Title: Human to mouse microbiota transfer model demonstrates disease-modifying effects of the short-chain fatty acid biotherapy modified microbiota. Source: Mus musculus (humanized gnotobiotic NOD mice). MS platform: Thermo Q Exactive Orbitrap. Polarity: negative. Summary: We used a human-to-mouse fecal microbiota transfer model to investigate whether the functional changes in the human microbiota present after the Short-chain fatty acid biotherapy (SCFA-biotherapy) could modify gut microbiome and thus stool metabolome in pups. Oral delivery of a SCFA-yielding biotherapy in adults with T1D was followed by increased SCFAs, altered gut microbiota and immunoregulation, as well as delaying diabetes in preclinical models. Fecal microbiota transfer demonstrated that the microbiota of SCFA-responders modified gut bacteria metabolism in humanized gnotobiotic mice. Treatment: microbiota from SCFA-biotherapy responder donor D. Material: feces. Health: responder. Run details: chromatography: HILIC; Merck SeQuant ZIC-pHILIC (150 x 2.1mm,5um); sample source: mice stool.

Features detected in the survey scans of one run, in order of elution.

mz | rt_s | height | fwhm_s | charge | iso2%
118.942 | 1127 | 2.4e6 | 22 | - | -
196.923 | 1127 | 3.2e5 | 8 | - | -
88.988 | 1127 | 2.9e5 | 13 | - | -
390.115 | 1127 | 2.4e5 | 17 | - | -
265.002 | 1127 | 2.2e5 | 16 | - | -
313.069 | 1127 | 2.1e5 | 14 | - | -
152.917 | 1128 | 1.0e6 | 20 | - | -
158.934 | 1128 | 4.3e5 | 31 | - | -
224.056 | 1129 | 2.4e5 | 14 | - | -
260.041 | 1129 | 2.4e5 | 16 | - | -
264.018 | 1130 | 5.0e5 | 18 | - | -
355.034 | 1131 | 2.3e5 | 17 | - | -
291.018 | 1133 | 2.2e5 | 19 | - | -
255.018 | 1133 | 2.0e5 | 23 | - | -
140.966 | 1142 | 5.2e5 | 498 | - | -
349.161 | 1144 | 5.4e5 | 21 | 1 | -
238.987 | 1145 | 4.6e5 | 17 | - | -
317.051 | 1146 | 3.2e5 | 22 | - | -
344.073 | 1147 | 4.0e5 | 18 | 1 | -
497.210 | 1147 | 3.4e5 | 14 | 1 | -
241.002 | 1149 | 2.7e5 | 18 | - | -
381.108 | 1154 | 4.7e5 | 18 | - | -
210.992 | 1156 | 1.2e6 | 14 | 1 | 4
254.981 | 1159 | 1.4e6 | 15 | 1 | 4
96.970 | 1160 | 5.9e5 | 30 | - | -
295.049 | 1160 | 3.3e5 | 16 | 1 | -
261.007 | 1163 | 7.5e5 | 22 | 1 | -
298.024 | 1164 | 2.1e5 | 15 | - | -
254.013 | 1167 | 9.0e5 | 19 | - | -
317.146 | 1167 | 2.6e5 | 26 | 1 | -
487.305 | 1173 | 8.5e5 | 142 | - | -
96.970 | 1174 | 5.1e5 | 7 | - | -
489.303 | 1174 | 2.9e5 | 143 | - | -
168.981 | 1177 | 4.8e5 | 11 | - | -
488.308 | 1177 | 2.5e5 | 143 | - | -
231.992 | 1177 | 2.2e5 | 31 | - | -
96.970 | 1178 | 5.5e5 | 20 | - | -
740.494 | 1178 | 2.8e5 | 142 | - | -
713.473 | 1178 | 2.4e5 | 129 | 1 | 50
98.967 | 1178 | 2.1e5 | 24 | - | -
229.035 | 1178 | 2.0e5 | 12 | - | -
514.324 | 1180 | 9.9e5 | 149 | 1 | -
302.052 | 1181 | 1.5e6 | 13 | 1 | 3
298.024 | 1190 | 4.0e5 | 11 | 1 | -
320.978 | 1192 | 4.7e5 | 12 | 1 | -
381.108 | 1195 | 2.3e5 | 15 | 1 | -
313.156 | 1198 | 2.5e5 | 34 | 1 | -
96.970 | 1204 | 5.5e5 | 10 | - | -
98.967 | 1204 | 2.0e5 | 18 | - | -
288.036 | 1206 | 8.9e5 | 10 | 1 | -
184.976 | 1208 | 5.3e5 | 10 | - | -
265.997 | 1217 | 2.9e5 | 13 | 1 | -
98.967 | 1217 | 2.0e5 | 17 | - | -
261.007 | 1219 | 8.5e5 | 16 | 1 | 5
231.992 | 1219 | 3.9e5 | 16 | - | -
192.043 | 1219 | 2.1e5 | 16 | 2 | -
96.970 | 1220 | 5.4e5 | 11 | - | -
307.151 | 1223 | 6.2e5 | 35 | - | -
424.230 | 1226 | 1.0e6 | 15 | 1 | 4
362.229 | 1226 | 3.5e5 | 13 | 1 | -
96.970 | 1229 | 5.5e5 | 13 | - | -
443.226 | 1229 | 2.2e5 | 15 | 1 | -
334.035 | 1230 | 3.6e5 | 10 | 1 | -
397.103 | 1232 | 7.9e5 | 14 | 1 | 6
338.172 | 1235 | 2.0e5 | 22 | 1 | -
96.970 | 1237 | 5.0e5 | 6 | - | -
236.971 | 1242 | 3.4e5 | 14 | 1 | -
197.009 | 1244 | 9.6e5 | 12 | 1 | -
96.970 | 1244 | 5.3e5 | 4 | - | -
479.199 | 1244 | 2.6e5 | 15 | 1 | -
399.236 | 1246 | 6.6e5 | 12 | 1 | -
245.012 | 1249 | 8.0e5 | 11 | 1 | 5
409.220 | 1249 | 3.0e5 | 11 | 1 | -
411.236 | 1251 | 2.1e5 | 15 | 1 | -
344.182 | 1253 | 4.8e5 | 12 | 1 | -
399.226 | 1254 | 2.5e5 | 8 | - | -
429.247 | 1255 | 2.9e5 | 16 | 1 | -
351.203 | 1257 | 3.9e5 | 12 | 1 | -
203.140 | 1258 | 2.2e5 | 14 | 1 | -
326.172 | 1259 | 3.6e5 | 24 | - | -
381.213 | 1260 | 2.5e5 | 11 | 1 | -
427.230 | 1264 | 3.7e5 | 23 | 1 | -
386.193 | 1264 | 2.3e5 | 13 | 1 | -
327.204 | 1266 | 8.1e5 | 11 | 1 | 3
398.193 | 1266 | 2.6e5 | 15 | 1 | -
416.204 | 1267 | 2.6e5 | 12 | - | -
432.198 | 1281 | 1.2e6 | 11 | 1 | 5
342.167 | 1282 | 6.6e5 | 13 | 1 | -
237.124 | 1283 | 2.7e5 | 15 | 1 | -
131.082 | 1287 | 2.2e5 | 11 | - | -
287.136 | 1288 | 3.0e5 | 16 | - | -
227.115 | 1292 | 2.5e5 | 17 | - | -
339.130 | 1294 | 2.2e5 | 16 | - | -
134.895 | 1298 | 2.9e5 | 43 | - | -
96.960 | 1301 | 6.7e5 | 26 | - | -
116.928 | 1302 | 1.4e6 | 43 | - | -
220.976 | 1303 | 3.1e5 | 17 | - | -
194.906 | 1305 | 5.0e5 | 40 | - | -
96.970 | 1322 | 6.1e5 | 60 | - | -
487.305 | 1330 | 4.8e5 | 19 | 1 | 37
172.958 | 1330 | 4.6e5 | 217 | - | -
96.970 | 1331 | 6.6e5 | 90 | - | -
514.324 | 1331 | 4.8e5 | 19 | 1 | 6
96.960 | 1332 | 6.7e5 | 82 | - | -
219.066 | 1332 | 3.6e5 | 15 | 1 | -
203.089 | 1332 | 3.1e5 | 15 | 1 | 15
330.980 | 1361 | 4.9e5 | 13 | 1 | 9
164.986 | 1362 | 3.5e5 | 12 | 2 | -
270.959 | 1366 | 2.3e5 | 13 | 1 | 9
195.086 | 1406 | 2.1e5 | 22 | - | -
183.112 | 1409 | 4.1e5 | 21 | - | -
131.082 | 1409 | 4.1e5 | 23 | 1 | -
106.041 | 1466 | 2.1e5 | 110 | - | -
164.939 | 1555 | 3.8e5 | 290 | - | -
148.962 | 1565 | 6.9e5 | 370 | - | -
132.984 | 1565 | 2.1e5 | 366 | - | -
190.919 | 1571 | 3.5e5 | 363 | - | -
134.961 | 1588 | 5.5e5 | 425 | - | -
188.954 | 1597 | 2.4e5 | 292 | - | -
256.890 | 1604 | 3.2e5 | 292 | - | -
156.943 | 1619 | 1.5e6 | 485 | 1 | -
222.915 | 1620 | 4.5e5 | 485 | - | -
180.958 | 1621 | 2.3e5 | 487 | - | -
146.966 | 1624 | 1.1e6 | 7 | - | -
167.931 | 1624 | 6.8e5 | 7 | - | -
140.919 | 1624 | 2.0e5 | 9 | - | -
236.105 | 1626 | 7.8e5 | 10 | 1 | -
98.967 | 1626 | 7.7e5 | 10 | - | -
113.035 | 1626 | 4.9e5 | 12 | - | -
137.035 | 1626 | 2.8e5 | 21 | - | -
188.897 | 1626 | 2.7e5 | 7 | - | -
168.948 | 1626 | 2.4e5 | 9 | - | -
100.004 | 1626 | 2.2e5 | 4 | - | -
96.970 | 1627 | 2.0e6 | 10 | - | -
210.931 | 1627 | 6.5e5 | 7 | - | -
111.020 | 1627 | 3.7e5 | 13 | - | -
114.019 | 1627 | 2.8e5 | 12 | - | -
235.953 | 1628 | 2.0e6 | 9 | - | -
208.934 | 1628 | 1.5e6 | 7 | - | -
334.896 | 1628 | 1.1e6 | 6 | 1 | 51
313.931 | 1628 | 6.4e5 | 8 | 1 | -
98.025 | 1628 | 6.1e5 | 12 | - | -
166.983 | 1628 | 4.9e5 | 11 | - | -
121.029 | 1628 | 4.1e5 | 31 | - | -
286.911 | 1628 | 4.0e5 | 7 | - | -
99.020 | 1628 | 3.9e5 | 15 | - | -
232.924 | 1628 | 3.6e5 | 8 | - | -
171.139 | 1628 | 3.1e5 | 18 | 1 | -
257.919 | 1628 | 3.1e5 | 7 | - | -
150.938 | 1628 | 2.7e5 | 9 | - | -
94.992 | 1628 | 2.4e5 | 7 | - | -
236.953 | 1628 | 2.3e5 | 9 | - | -
94.971 | 1628 | 2.0e5 | 9 | - | -
172.958 | 1629 | 1.6e6 | 10 | - | -
258.916 | 1629 | 1.3e6 | 6 | 1 | 8
252.884 | 1629 | 6.0e5 | 7 | - | -
254.882 | 1629 | 6.0e5 | 7 | - | -
154.947 | 1629 | 5.4e5 | 7 | - | -
134.973 | 1629 | 2.9e5 | 10 | - | -
332.859 | 1629 | 2.5e5 | 5 | - | -
114.056 | 1629 | 2.3e5 | 73 | - | -
95.980 | 1630 | 1.4e6 | 13 | - | -
96.977 | 1630 | 1.1e6 | 9 | - | -
113.072 | 1630 | 2.6e5 | 7 | - | -
194.939 | 1630 | 2.2e5 | 7 | - | -
109.041 | 1631 | 8.9e5 | 17 | 1 | 5
136.051 | 1631 | 6.5e5 | 18 | 1 | -
122.036 | 1631 | 6.3e5 | 13 | - | -
125.035 | 1631 | 4.3e5 | 15 | - | -
107.025 | 1631 | 3.6e5 | 9 | - | -
148.051 | 1631 | 3.5e5 | 15 | - | -
97.041 | 1631 | 3.4e5 | 16 | - | -
276.931 | 1631 | 3.3e5 | 12 | - | -
127.051 | 1631 | 3.2e5 | 10 | - | -
108.020 | 1631 | 3.1e5 | 11 | - | -
92.025 | 1631 | 3.0e5 | 14 | - | -
134.036 | 1631 | 2.9e5 | 18 | - | -
102.056 | 1631 | 2.7e5 | 11 | - | -
124.051 | 1631 | 2.6e5 | 15 | - | -
140.046 | 1631 | 2.5e5 | 12 | - | -
91.030 | 1631 | 2.5e5 | 12 | - | -
110.036 | 1631 | 2.5e5 | 19 | - | -
111.056 | 1631 | 2.4e5 | 16 | - | -
152.046 | 1631 | 2.2e5 | 14 | - | -
126.056 | 1631 | 2.0e5 | 15 | - | -
121.041 | 1632 | 3.2e5 | 12 | - | -
94.987 | 1632 | 2.6e5 | 9 | - | -
115.040 | 1632 | 2.2e5 | 33 | - | -
101.024 | 1633 | 2.7e5 | 197 | - | -
198.954 | 1633 | 2.7e5 | 18 | - | -
172.970 | 1634 | 2.2e5 | 21 | - | -
123.056 | 1636 | 2.1e5 | 17 | - | -
103.015 | 1636 | 2.0e5 | 31 | - | -
199.170 | 1637 | 1.6e6 | 24 | - | -
94.993 | 1639 | 4.2e5 | 12 | - | -
137.024 | 1639 | 2.9e5 | 19 | - | -
168.050 | 1640 | 3.1e5 | 25 | - | -
145.052 | 1640 | 2.4e5 | 14 | - | -
106.041 | 1641 | 2.5e6 | 10 | 1 | -
107.036 | 1641 | 4.1e5 | 10 | - | -
132.057 | 1641 | 4.0e5 | 15 | - | -
163.062 | 1641 | 2.7e5 | 15 | - | -
224.340 | 1641 | 2.6e5 | 8 | - | -
150.067 | 1641 | 2.6e5 | 5 | - | -
120.057 | 1641 | 2.5e5 | 15 | - | -
131.035 | 1641 | 2.5e5 | 24 | - | -
130.041 | 1641 | 2.1e5 | 15 | - | -
267.025 | 1642 | 2.6e5 | 13 | - | -
307.004 | 1643 | 5.0e5 | 18 | 2 | -
533.252 | 1643 | 4.2e5 | 28 | - | -
96.960 | 1643 | 3.7e5 | 52 | - | -
214.337 | 1643 | 2.3e5 | 20 | - | -
115.076 | 1644 | 3.2e5 | 39 | - | -
254.009 | 1644 | 2.8e5 | 18 | - | -
206.046 | 1644 | 2.7e5 | 38 | - | -
204.333 | 1645 | 1.2e6 | 20 | 3 | -
94.993 | 1645 | 4.4e5 | 8 | - | -
157.123 | 1645 | 4.0e5 | 52 | - | -
236.126 | 1645 | 3.4e5 | 21 | - | -
274.181 | 1645 | 2.3e5 | 16 | - | -
292.192 | 1646 | 1.1e6 | 21 | 1 | -
235.170 | 1646 | 1.0e6 | 19 | 1 | -
253.511 | 1646 | 5.6e5 | 21 | - | -
288.156 | 1646 | 4.7e5 | 26 | - | -
495.322 | 1646 | 4.2e5 | 19 | 1 | -
204.999 | 1646 | 2.3e5 | 11 | - | -
207.139 | 1646 | 2.1e5 | 21 | - | -
221.154 | 1647 | 2.3e6 | 23 | 1 | -
237.124 | 1647 | 7.5e5 | 33 | 1 | -
220.147 | 1647 | 5.7e5 | 20 | - | -
246.149 | 1647 | 4.1e5 | 11 | - | -
276.197 | 1647 | 4.1e5 | 17 | - | -
233.154 | 1647 | 3.5e5 | 25 | - | -
490.873 | 1647 | 2.8e5 | 15 | - | -
200.174 | 1647 | 2.6e5 | 19 | - | -
235.121 | 1648 | 2.2e6 | 21 | - | -
160.077 | 1648 | 2.5e5 | 18 | - | -
269.248 | 1648 | 2.2e5 | 33 | - | -
261.137 | 1648 | 4.3e5 | 16 | - | -
507.027 | 1648 | 3.5e5 | 17 | - | -
297.243 | 1648 | 2.5e5 | 24 | - | -
678.498 | 1649 | 2.2e6 | 42 | - | -
381.203 | 1649 | 5.3e5 | 24 | 1 | -
95.980 | 1649 | 3.4e5 | 13 | - | -
91.022 | 1649 | 2.7e5 | 20 | - | -
489.302 | 1650 | 1.2e6 | 30 | 1 | -
205.159 | 1650 | 1.1e6 | 21 | 1 | -
488.308 | 1650 | 1.0e6 | 26 | - | -
473.310 | 1650 | 6.7e5 | 31 | - | -
699.477 | 1650 | 3.6e5 | 25 | - | -
103.040 | 1650 | 3.5e5 | 83 | - | -
219.175 | 1650 | 3.2e5 | 38 | - | -
159.084 | 1650 | 2.8e5 | 18 | - | -
512.344 | 1650 | 2.5e5 | 18 | - | -
299.259 | 1650 | 2.4e5 | 23 | - | -
133.066 | 1650 | 2.0e5 | 17 | - | -
253.010 | 1651 | 2.5e6 | 20 | - | -
531.254 | 1651 | 4.8e5 | 27 | - | -
679.502 | 1652 | 6.2e5 | 33 | - | -
265.147 | 1652 | 6.0e5 | 36 | - | -
154.087 | 1652 | 2.7e5 | 23 | - | -
309.174 | 1652 | 2.4e5 | 25 | - | -
138.019 | 1653 | 3.0e5 | 93 | - | -
250.993 | 1653 | 2.1e5 | 15 | - | -
250.145 | 1654 | 5.3e5 | 35 | - | -
162.329 | 1654 | 3.0e5 | 8 | - | -
220.135 | 1654 | 2.2e5 | 14 | - | -
762.479 | 1654 | 2.0e5 | 21 | - | -
474.313 | 1656 | 2.3e5 | 28 | - | -
106.041 | 1657 | 1.8e6 | 4 | - | -
106.041 | 1662 | 1.3e6 | 4 | - | -
109.041 | 1662 | 3.0e5 | 5 | - | -
107.036 | 1662 | 2.1e5 | 3 | - | -
106.041 | 1681 | 4.5e5 | 12 | - | -
96.970 | 1690 | 2.7e5 | 6 | - | -
537.287 | 1698 | 5.7e5 | 67 | 1 | -
536.291 | 1699 | 4.1e5 | 69 | - | -
742.501 | 1701 | 2.6e5 | 37 | - | -
741.499 | 1704 | 1.1e6 | 48 | - | -
761.476 | 1704 | 3.9e5 | 47 | - | -
535.288 | 1705 | 1.6e6 | 65 | - | -
713.473 | 1706 | 3.5e5 | 50 | - | -
96.970 | 1709 | 3.5e5 | 23 | - | -
204.333 | 1715 | 7.1e5 | 17 | - | -
150.002 | 1719 | 1.1e6 | 23 | 1 | 6
176.986 | 1719 | 2.1e5 | 17 | - | -
307.004 | 1720 | 3.1e5 | 19 | - | -
106.041 | 1725 | 1.2e6 | 7 | 1 | -
107.036 | 1725 | 2.2e5 | 8 | - | -
167.931 | 1743 | 3.4e5 | 59 | - | -
146.966 | 1754 | 1.5e6 | 81 | - | -
107.036 | 1787 | 2.5e5 | 4 | - | -
106.041 | 1796 | 1.3e6 | 4 | - | -
107.036 | 1796 | 2.6e5 | 4 | - | -
106.041 | 1808 | 1.5e6 | 4 | 1 | -
107.036 | 1808 | 2.6e5 | 4 | - | -
106.041 | 1815 | 1.2e6 | 4 | 1 | -
106.041 | 1834 | 1.6e6 | 4 | 1 | -
107.036 | 1834 | 3.0e5 | 4 | - | -
109.041 | 1834 | 2.9e5 | 7 | - | -
109.041 | 1857 | 6.0e5 | 4 | - | -
107.036 | 1857 | 3.7e5 | 4 | - | -
145.052 | 1857 | 2.8e5 | 4 | - | -
136.051 | 1857 | 2.6e5 | 4 | - | -
91.030 | 1857 | 2.6e5 | 4 | - | -
132.057 | 1857 | 2.6e5 | 4 | - | -
163.062 | 1857 | 2.5e5 | 4 | - | -
92.025 | 1857 | 2.2e5 | 4 | - | -
106.041 | 1876 | 9.6e5 | 4 | 1 | -
106.041 | 1916 | 1.6e6 | 4 | 1 | -
109.041 | 1916 | 3.0e5 | 4 | - | -
107.036 | 1916 | 2.5e5 | 4 | - | -
